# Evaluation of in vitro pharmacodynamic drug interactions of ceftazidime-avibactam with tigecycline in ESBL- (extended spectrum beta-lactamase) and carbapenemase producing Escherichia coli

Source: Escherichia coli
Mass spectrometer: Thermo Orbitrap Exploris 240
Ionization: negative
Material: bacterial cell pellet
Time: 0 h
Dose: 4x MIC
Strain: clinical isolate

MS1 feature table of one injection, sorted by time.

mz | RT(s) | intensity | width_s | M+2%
61.0182 | 726 | 2.0e6 | 2 | -
145.0143 | 726 | 1.2e6 | 3 | -
347.0402 | 726 | 7.9e5 | 6 | 2
155.0019 | 726 | 5.8e5 | 18 | -
101.0245 | 726 | 5.0e5 | 4 | -
168.9909 | 726 | 9.6e4 | 6 | -
134.8948 | 726 | 1.2e6 | 7 | -
628.0559 | 726 | 6.4e5 | 5 | 4
302.5337 | 726 | 6.2e5 | 5 | -
116.9287 | 726 | 6.1e5 | 6 | -
158.9393 | 726 | 3.4e5 | 13 | -
67.3423 | 726 | 1.7e5 | 3 | -
628.5576 | 726 | 8.0e4 | 4 | -
61.0181 | 727 | 2.0e6 | 4 | -
644.0299 | 727 | 1.9e5 | 6 | 8
636.0430 | 727 | 1.1e5 | 4 | -
210.9318 | 727 | 1.0e5 | 24 | -
303.0355 | 727 | 9.5e4 | 6 | -
83.0251 | 728 | 3.3e5 | 4 | -
117.0195 | 728 | 2.2e6 | 3 | -
208.9348 | 728 | 2.6e5 | 23 | -
278.0007 | 729 | 1.0e5 | 28 | -
286.9121 | 729 | 9.6e4 | 23 | -
106.0412 | 729 | 7.8e4 | 2 | -
232.9248 | 729 | 7.7e4 | 23 | -
146.9661 | 730 | 1.4e6 | 3 | -
179.0383 | 730 | 1.6e5 | 7 | -
313.9312 | 730 | 1.1e5 | 24 | -
306.0499 | 732 | 7.2e5 | 7 | 2
146.9661 | 732 | 1.6e6 | 12 | -
243.0988 | 732 | 1.8e5 | 6 | -
131.0351 | 732 | 1.5e5 | 22 | -
203.0233 | 733 | 9.1e4 | 53 | -
172.9581 | 733 | 2.3e5 | 22 | -
313.0445 | 734 | 1.5e5 | 6 | -
179.0383 | 734 | 1.5e5 | 4 | -
196.9945 | 734 | 9.5e4 | 23 | -
119.9471 | 734 | 9.0e4 | 15 | -
116.9287 | 736 | 4.4e5 | 16 | -
247.0937 | 736 | 1.1e5 | 6 | -
61.0181 | 737 | 2.0e6 | 9 | -
147.0300 | 737 | 1.4e6 | 2 | -
117.0195 | 738 | 6.9e5 | 6 | -
61.0182 | 739 | 2.0e6 | 2 | -
155.0019 | 739 | 5.4e5 | 11 | -
65.0146 | 740 | 1.8e5 | 62 | -
129.0195 | 740 | 2.6e5 | 4 | -
91.0302 | 740 | 7.7e4 | 99 | -
393.5422 | 741 | 3.2e5 | 7 | -
132.8680 | 741 | 2.5e5 | 24 | -
250.9817 | 741 | 1.5e5 | 23 | -
134.8650 | 741 | 1.3e5 | 25 | -
119.0171 | 741 | 2.0e5 | 39 | -
562.0482 | 741 | 1.1e5 | 5 | -
401.5292 | 741 | 1.1e5 | 8 | -
155.0019 | 742 | 5.6e5 | 28 | -
156.9910 | 742 | 4.7e5 | 19 | -
383.5486 | 742 | 1.4e5 | 6 | -
232.0077 | 742 | 8.9e4 | 6 | -
788.0895 | 742 | 8.8e4 | 7 | -
606.0743 | 743 | 4.3e5 | 6 | 5
766.1074 | 743 | 2.4e5 | 11 | 6
179.0383 | 743 | 1.5e5 | 22 | -
273.1206 | 743 | 9.2e4 | 5 | -
394.0438 | 743 | 8.1e4 | 7 | -
117.0195 | 744 | 4.8e5 | 33 | -
89.0245 | 744 | 3.3e5 | 12 | -
96.9697 | 745 | 1.2e6 | 2 | -
129.0195 | 745 | 3.6e5 | 5 | -
233.0781 | 745 | 1.4e6 | 3 | -
78.9591 | 745 | 3.3e5 | 2 | -
165.0195 | 745 | 3.1e5 | 11 | -
174.9470 | 745 | 1.8e5 | 2 | -
246.9553 | 745 | 1.5e5 | 3 | -
272.8834 | 746 | 7.9e5 | 3 | -
195.9060 | 746 | 5.6e5 | 3 | -
192.9116 | 746 | 1.7e5 | 4 | -
273.8832 | 746 | 1.6e5 | 3 | -
350.8611 | 746 | 8.9e4 | 2 | -
274.8724 | 746 | 3.6e5 | 2 | -
294.0498 | 746 | 8.6e4 | 7 | -
245.1144 | 747 | 2.4e5 | 6 | -
78.9591 | 748 | 2.2e6 | 3 | -
227.1039 | 748 | 1.1e5 | 6 | -
532.8411 | 748 | 1.0e5 | 11 | -
197.8951 | 748 | 1.1e6 | 9 | -
182.9971 | 748 | 2.0e5 | 10 | -
296.8202 | 748 | 1.6e5 | 9 | -
61.0182 | 749 | 2.1e6 | 4 | -
216.9286 | 749 | 3.8e5 | 13 | -
178.9729 | 749 | 2.7e5 | 17 | -
198.9180 | 749 | 1.6e5 | 13 | -
236.9028 | 749 | 1.3e5 | 13 | -
214.9691 | 749 | 7.4e4 | 22 | -
178.8845 | 750 | 1.1e6 | 10 | -
229.0120 | 750 | 2.1e5 | 9 | -
158.9256 | 750 | 1.6e5 | 9 | -
133.9919 | 750 | 1.2e5 | 24 | -
390.9009 | 750 | 1.2e5 | 6 | -
512.8230 | 750 | 1.0e5 | 6 | -
414.8464 | 750 | 8.7e4 | 5 | -
292.9236 | 750 | 8.7e5 | 7 | -
412.8828 | 750 | 3.5e5 | 11 | -
330.8796 | 750 | 1.7e5 | 12 | -
428.8566 | 750 | 1.5e5 | 11 | -
231.0987 | 750 | 1.1e5 | 6 | -
179.8847 | 750 | 1.1e5 | 11 | -
198.9835 | 750 | 9.9e4 | 14 | -
510.8591 | 750 | 8.5e4 | 7 | -
314.9056 | 751 | 5.2e5 | 11 | -
278.9497 | 751 | 1.8e5 | 7 | -
232.9025 | 751 | 1.4e5 | 14 | -
184.9858 | 751 | 1.4e5 | 17 | -
207.9922 | 751 | 9.5e4 | 10 | -
326.9890 | 751 | 7.4e4 | 7 | -
174.9471 | 751 | 7.3e5 | 12 | -
334.8800 | 751 | 1.6e5 | 9 | -
198.8992 | 751 | 1.4e5 | 10 | -
98.9739 | 751 | 1.1e5 | 8 | -
254.9134 | 753 | 3.2e5 | 12 | -
336.8877 | 753 | 9.1e4 | 17 | -
548.8155 | 753 | 7.4e4 | 11 | -
152.9865 | 754 | 3.7e5 | 12 | 8
61.0181 | 755 | 2.1e6 | 9 | -
191.0199 | 755 | 7.4e5 | 11 | -
434.8646 | 755 | 1.1e5 | 12 | -
166.9753 | 755 | 7.6e4 | 7 | -
450.8385 | 756 | 8.3e4 | 15 | -
314.8803 | 756 | 7.9e4 | 14 | -
61.0182 | 757 | 2.0e6 | 2 | -
274.8724 | 757 | 3.6e5 | 12 | -
352.8617 | 757 | 7.8e4 | 15 | -
174.9471 | 758 | 4.9e5 | 7 | -
352.8502 | 758 | 7.3e4 | 9 | -
304.9792 | 758 | 7.2e4 | 11 | -
147.0301 | 759 | 6.7e5 | 9 | -
272.8833 | 759 | 5.8e5 | 7 | -
192.9116 | 759 | 1.3e5 | 11 | -
273.8832 | 759 | 1.2e5 | 9 | -
136.0438 | 760 | 1.0e5 | 17 | -
195.9060 | 760 | 3.7e5 | 18 | -
268.9162 | 760 | 9.3e4 | 11 | -
643.9578 | 760 | 7.3e4 | 6 | -
191.0199 | 761 | 1.2e6 | 6 | -
89.0245 | 761 | 3.6e5 | 13 | -
116.9287 | 761 | 2.3e5 | 9 | -
62.7837 | 761 | 3.7e5 | 2 | -
73.0296 | 762 | 5.4e5 | 96 | -
156.9910 | 762 | 3.9e5 | 7 | -
205.0355 | 762 | 2.2e5 | 15 | -
545.9810 | 762 | 1.6e5 | 7 | -
179.0383 | 762 | 1.6e5 | 10 | -
61.0181 | 763 | 2.3e6 | 2 | -
587.0297 | 763 | 2.6e5 | 4 | -
448.0046 | 763 | 2.6e5 | 7 | -
523.9995 | 763 | 1.7e5 | 6 | -
685.0063 | 763 | 1.1e5 | 5 | -
463.9784 | 763 | 1.0e5 | 7 | -
603.0038 | 763 | 9.4e4 | 6 | -
356.1040 | 764 | 9.4e4 | 19 | -
217.0831 | 765 | 2.1e5 | 4 | -
421.9705 | 765 | 1.0e5 | 6 | -
618.0853 | 766 | 6.8e5 | 6 | 5
259.0226 | 766 | 1.9e5 | 6 | -
459.6840 | 766 | 9.2e4 | 7 | -
133.0144 | 766 | 5.6e5 | 12 | -
147.0301 | 767 | 6.8e5 | 6 | -
420.0221 | 767 | 3.9e5 | 6 | -
404.0482 | 767 | 1.2e5 | 6 | -
442.0039 | 767 | 1.1e5 | 6 | -
377.0345 | 767 | 1.1e5 | 6 | -
233.0781 | 768 | 2.8e5 | 6 | -
345.0081 | 768 | 1.0e5 | 11 | -
570.0826 | 768 | 8.6e4 | 6 | -
61.0181 | 769 | 2.1e6 | 3 | -
249.0267 | 769 | 4.4e5 | 12 | -
134.0474 | 769 | 1.2e5 | 117 | -
246.0338 | 769 | 9.5e4 | 12 | -
155.0019 | 770 | 5.2e5 | 3 | -
124.0197 | 770 | 2.1e5 | 6 | -
83.0252 | 770 | 3.7e5 | 33 | -
248.0302 | 770 | 7.5e4 | 12 | -
246.0276 | 771 | 2.5e5 | 11 | -
366.9902 | 771 | 9.0e4 | 14 | -
284.9868 | 771 | 7.2e4 | 15 | -
219.0623 | 771 | 9.2e4 | 6 | -
269.0128 | 772 | 2.0e5 | 14 | -
359.0155 | 772 | 1.1e5 | 6 | -
360.9639 | 772 | 7.9e4 | 6 | -
61.0181 | 773 | 1.9e6 | 4 | -
155.0019 | 774 | 5.5e5 | 4 | -
147.0301 | 774 | 3.6e5 | 9 | -
61.0181 | 775 | 2.0e6 | 3 | -
61.0181 | 776 | 2.0e6 | 10 | -
678.0950 | 776 | 1.0e6 | 6 | 6
349.5356 | 776 | 2.0e5 | 6 | -
700.0771 | 776 | 1.2e5 | 6 | -
155.0019 | 776 | 5.6e5 | 4 | -
259.0226 | 776 | 1.9e5 | 6 | -
119.0171 | 777 | 2.3e5 | 107 | -
350.8610 | 778 | 7.4e4 | 22 | -
115.0038 | 778 | 1.3e6 | 6 | -
71.0139 | 778 | 4.5e5 | 5 | -
146.9661 | 780 | 3.2e5 | 8 | -
289.0332 | 781 | 5.7e5 | 6 | 3
146.9661 | 781 | 4.0e5 | 5 | -
314.9306 | 781 | 7.3e4 | 42 | -
61.0182 | 783 | 1.9e6 | 2 | -
155.0019 | 783 | 5.6e5 | 6 | -
129.0195 | 783 | 2.1e5 | 4 | -
61.0181 | 785 | 2.0e6 | 4 | -
374.0633 | 785 | 3.6e5 | 7 | -
129.0195 | 785 | 2.6e5 | 4 | -
384.0333 | 785 | 8.6e4 | 7 | -
362.0513 | 786 | 1.8e6 | 6 | 1
173.0093 | 786 | 6.1e5 | 6 | -
313.9312 | 786 | 2.2e5 | 39 | -
85.0296 | 786 | 1.0e5 | 10 | -
189.0519 | 786 | 9.6e4 | 5 | -
639.1089 | 786 | 1.6e6 | 6 | 6
601.1621 | 786 | 3.0e5 | 4 | 8
203.0675 | 787 | 7.9e4 | 4 | -
286.9121 | 788 | 1.4e5 | 32 | -
155.0019 | 789 | 6.0e5 | 5 | -
83.0251 | 789 | 3.7e5 | 7 | -
146.9661 | 791 | 4.1e5 | 6 | -
402.9956 | 794 | 1.5e6 | 6 | 3
424.9775 | 794 | 1.3e5 | 7 | -
423.0305 | 794 | 1.2e5 | 21 | -
146.9661 | 794 | 4.1e5 | 3 | -
83.0251 | 794 | 3.5e5 | 6 | -
355.9784 | 796 | 7.6e4 | 31 | -
155.0019 | 798 | 6.3e5 | 8 | -
91.0302 | 798 | 7.2e4 | 16 | -
61.0182 | 800 | 1.9e6 | 4 | -
96.9697 | 801 | 6.1e5 | 8 | -
146.9661 | 801 | 5.8e5 | 8 | -
156.9910 | 802 | 4.0e5 | 64 | -
83.0251 | 802 | 3.9e5 | 8 | -
65.0146 | 803 | 1.7e5 | 10 | -
61.0182 | 804 | 1.9e6 | 3 | -
278.0007 | 805 | 1.6e5 | 65 | -
531.2422 | 805 | 1.2e5 | 6 | -
133.0144 | 806 | 1.1e6 | 13 | -
96.9602 | 807 | 1.0e6 | 3 | -
146.9661 | 807 | 1.6e5 | 5 | -
116.9287 | 808 | 3.8e5 | 47 | -
155.0019 | 808 | 6.2e5 | 7 | -
259.0225 | 808 | 4.3e5 | 6 | -
241.0580 | 808 | 3.9e5 | 4 | -
61.0181 | 809 | 2.0e6 | 7 | -
133.0144 | 809 | 1.9e6 | 3 | -
236.9530 | 809 | 4.4e5 | 31 | -
83.0251 | 809 | 4.1e5 | 5 | -
191.0199 | 809 | 3.7e5 | 6 | -
149.0093 | 809 | 1.2e5 | 9 | -
356.1721 | 809 | 8.8e4 | 14 | -
96.9602 | 810 | 1.5e6 | 7 | -
195.9060 | 810 | 3.3e5 | 13 | 3
136.8918 | 810 | 2.7e5 | 8 | -
192.9115 | 810 | 1.2e5 | 12 | -
205.0355 | 810 | 1.1e5 | 7 | -
236.9881 | 810 | 1.0e5 | 4 | -
216.9096 | 810 | 8.8e4 | 6 | -
134.8948 | 810 | 9.1e5 | 7 | -
822.6261 | 810 | 1.0e5 | 9 | -
61.0182 | 811 | 1.9e6 | 3 | -
134.8950 | 812 | 6.9e5 | 4 | -
141.0171 | 813 | 2.2e6 | 2 | -
133.0144 | 813 | 1.6e6 | 4 | -
83.0252 | 813 | 3.7e5 | 7 | -
179.0383 | 813 | 1.7e5 | 60 | -
155.0019 | 814 | 6.4e5 | 8 | -
386.0167 | 814 | 2.3e5 | 8 | -
235.9537 | 814 | 1.9e5 | 69 | -
133.0144 | 817 | 1.5e6 | 2 | -
258.0386 | 819 | 3.1e5 | 9 | -
141.0171 | 820 | 2.2e6 | 11 | -
133.0144 | 820 | 1.6e6 | 3 | -
146.9661 | 820 | 4.2e5 | 8 | -
141.0170 | 821 | 2.1e6 | 3 | -
313.9312 | 822 | 2.2e5 | 23 | -
65.0146 | 822 | 1.7e5 | 21 | -
61.0182 | 823 | 2.0e6 | 12 | -
133.0144 | 823 | 1.9e6 | 7 | -
184.9859 | 823 | 7.8e5 | 4 | 1
155.0019 | 825 | 6.5e5 | 11 | -
286.9121 | 826 | 1.5e5 | 23 | -
252.9787 | 826 | 7.8e4 | 55 | -
61.0182 | 828 | 1.9e6 | 4 | -
232.9248 | 828 | 1.1e5 | 24 | -
250.9817 | 829 | 1.9e5 | 56 | -
808.6228 | 830 | 2.2e5 | 9 | -
794.6189 | 830 | 8.6e4 | 9 | -
133.0144 | 830 | 2.0e6 | 4 | -
208.9348 | 830 | 3.9e5 | 56 | -
429.0883 | 831 | 3.9e5 | 24 | 9
155.0019 | 831 | 6.3e5 | 4 | -
340.1131 | 832 | 1.5e5 | 6 | -
318.1309 | 833 | 2.1e6 | 6 | 1
210.9318 | 833 | 1.6e5 | 56 | -
83.0252 | 835 | 4.6e5 | 11 | -
106.0412 | 835 | 1.8e5 | 3 | -
274.1411 | 835 | 1.4e5 | 5 | -
527.9705 | 836 | 1.2e5 | 14 | -
587.9790 | 837 | 9.3e4 | 11 | -
236.9881 | 838 | 4.5e5 | 8 | 4
426.0228 | 838 | 3.3e5 | 11 | -
314.9656 | 838 | 1.0e5 | 7 | -
427.1241 | 838 | 3.8e5 | 8 | 11
779.3422 | 838 | 2.8e5 | 4 | 10
263.4755 | 838 | 2.8e5 | 8 | -
489.0932 | 838 | 1.6e5 | 6 | -
801.3246 | 838 | 1.3e5 | 6 | -
149.0093 | 838 | 8.5e4 | 8 | -
97.2931 | 838 | 8.5e4 | 6 | -
61.0181 | 839 | 2.2e6 | 13 | -
505.9886 | 839 | 1.8e6 | 9 | 3
191.0199 | 839 | 8.8e5 | 7 | -
411.1503 | 839 | 8.8e5 | 8 | 3
89.0245 | 839 | 4.0e5 | 95 | -
83.0251 | 839 | 3.9e5 | 5 | -
205.0355 | 839 | 2.9e5 | 14 | -
235.9917 | 839 | 1.2e5 | 8 | -
487.1353 | 839 | 1.0e5 | 6 | -
71.0139 | 839 | 8.8e4 | 54 | -
487.1453 | 839 | 8.0e4 | 6 | -
445.0879 | 840 | 3.9e5 | 6 | 35
235.9738 | 840 | 8.9e4 | 20 | -
184.9858 | 841 | 2.7e5 | 5 | -
386.1216 | 841 | 8.2e4 | 6 | -
279.0350 | 841 | 7.4e4 | 9 | -
155.0019 | 841 | 6.7e5 | 10 | -
433.1321 | 841 | 1.2e5 | 11 | -
449.1060 | 841 | 1.1e5 | 10 | -
156.9910 | 842 | 3.6e5 | 6 | -
179.0383 | 843 | 1.6e5 | 15 | -
115.0038 | 844 | 2.3e5 | 33 | -
61.0181 | 845 | 2.1e6 | 5 | -
192.9116 | 845 | 1.0e5 | 12 | -
235.9538 | 845 | 2.3e5 | 12 | -
272.8834 | 846 | 3.5e5 | 11 | -
61.0182 | 846 | 2.0e6 | 4 | -
402.0115 | 847 | 1.8e6 | 7 | 2
195.9060 | 847 | 3.2e5 | 12 | -
423.9935 | 847 | 1.5e5 | 6 | -
210.9318 | 848 | 1.8e5 | 12 | -
273.8833 | 848 | 7.8e4 | 11 | -
275.0887 | 848 | 1.6e5 | 6 | -
206.9678 | 850 | 7.3e4 | 12 | -
286.9121 | 850 | 1.4e5 | 11 | -
141.0171 | 851 | 2.0e6 | 10 | -
155.0019 | 851 | 7.1e5 | 8 | -
208.9348 | 851 | 4.6e5 | 12 | -
313.9312 | 851 | 2.1e5 | 11 | -
184.9858 | 851 | 9.7e5 | 11 | -
83.0252 | 852 | 3.9e5 | 11 | -
604.0701 | 852 | 2.7e5 | 5 | 4
620.0535 | 853 | 4.3e5 | 6 | 5
337.0782 | 853 | 2.2e5 | 6 | -
309.5235 | 853 | 1.1e5 | 6 | -
402.9956 | 853 | 9.8e4 | 7 | -
155.0019 | 854 | 6.7e5 | 3 | -
73.0296 | 855 | 4.8e5 | 6 | -
178.1214 | 855 | 4.5e5 | 3 | -
381.2390 | 856 | 2.3e5 | 9 | -
397.2130 | 856 | 8.1e4 | 8 | -
173.1046 | 857 | 1.7e6 | 5 | -
155.0019 | 857 | 6.6e5 | 3 | -
178.1214 | 857 | 6.1e5 | 4 | -
539.3884 | 857 | 1.6e5 | 6 | -
106.0412 | 857 | 1.3e5 | 3 | -
395.2336 | 857 | 1.0e5 | 9 | -
533.3682 | 857 | 7.6e4 | 6 | -
136.0995 | 858 | 7.5e5 | 8 | -
261.1278 | 858 | 3.6e5 | 14 | -
162.0982 | 858 | 1.9e5 | 9 | -
359.2570 | 858 | 1.8e5 | 7 | -
180.1217 | 858 | 1.5e5 | 9 | -
131.0828 | 858 | 1.3e5 | 9 | -
575.3649 | 858 | 1.3e5 | 7 | -
277.1017 | 858 | 9.9e4 | 15 | -
160.0826 | 858 | 9.0e4 | 11 | -
375.2188 | 858 | 7.3e4 | 9 | -
742.0679 | 858 | 4.6e5 | 7 | 7
156.9910 | 859 | 3.3e5 | 3 | -
141.0171 | 860 | 1.9e6 | 3 | -
196.9945 | 860 | 2.0e5 | 19 | -
61.0182 | 861 | 2.0e6 | 5 | -
686.6949 | 862 | 1.2e5 | 6 | -
237.0834 | 862 | 1.0e5 | 17 | -
702.1925 | 862 | 7.2e4 | 7 | -
141.0171 | 865 | 1.9e6 | 6 | -
83.0252 | 865 | 4.0e5 | 13 | -
146.9661 | 866 | 5.1e5 | 11 | -
61.0182 | 867 | 1.9e6 | 2 | -
155.0019 | 868 | 6.7e5 | 2 | -
83.0252 | 868 | 4.4e5 | 9 | -
156.9912 | 868 | 3.6e5 | 6 | -
179.0384 | 868 | 1.6e5 | 12 | -
